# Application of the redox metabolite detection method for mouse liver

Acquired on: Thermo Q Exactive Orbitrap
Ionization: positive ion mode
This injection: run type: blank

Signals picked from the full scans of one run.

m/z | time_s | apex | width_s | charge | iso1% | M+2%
240.142 | 624 | 3.6e4 | 35 | - | - | -
686.200 | 626 | 3.9e4 | 94 | - | - | -
250.051 | 626 | 3.5e4 | 15 | - | - | -
182.190 | 626 | 3.4e4 | 26 | - | - | -
551.218 | 628 | 3.4e4 | 28 | - | - | -
203.184 | 628 | 3.3e4 | 26 | - | - | -
197.009 | 628 | 3.3e4 | 31 | - | - | -
128.954 | 633 | 5.7e5 | 39 | - | - | -
139.018 | 633 | 2.5e5 | 42 | - | - | -
123.040 | 633 | 1.8e5 | 544 | - | - | -
98.984 | 633 | 7.0e4 | 15 | - | - | -
171.959 | 637 | 3.8e4 | 42 | - | - | -
759.221 | 637 | 3.6e4 | 101 | - | - | -
135.081 | 637 | 3.4e4 | 11 | - | - | -
111.092 | 639 | 4.5e5 | 9 | - | - | -
139.123 | 639 | 3.1e5 | 9 | - | - | -
155.118 | 639 | 7.2e4 | 24 | - | - | -
150.128 | 639 | 4.6e4 | 26 | - | - | -
157.134 | 639 | 3.4e4 | 96 | - | - | -
148.025 | 639 | 3.3e4 | 26 | - | - | -
120.972 | 644 | 4.3e4 | 13 | - | - | -
237.170 | 644 | 3.4e4 | 92 | - | - | -
128.954 | 646 | 6.5e5 | 7 | - | - | -
127.075 | 646 | 3.6e4 | 59 | - | - | -
164.107 | 646 | 3.2e4 | 46 | - | - | -
130.159 | 648 | 5.9e5 | 9 | - | - | -
181.028 | 648 | 1.5e5 | 217 | - | - | -
278.269 | 648 | 3.8e4 | 33 | - | - | -
128.071 | 648 | 3.8e4 | 72 | - | - | -
156.077 | 648 | 3.6e4 | 35 | - | - | -
197.009 | 648 | 3.2e4 | 13 | - | - | -
227.201 | 650 | 3.2e4 | 57 | - | - | -
139.018 | 652 | 2.5e5 | 9 | - | - | -
140.959 | 652 | 4.2e4 | 85 | - | - | -
115.075 | 652 | 3.6e4 | 26 | - | - | -
394.352 | 652 | 3.5e4 | 39 | - | - | -
327.253 | 655 | 3.2e4 | 31 | - | - | -
312.167 | 659 | 3.5e4 | 109 | - | - | -
173.165 | 659 | 3.4e4 | 18 | - | - | -
148.025 | 659 | 3.1e4 | 37 | - | - | -
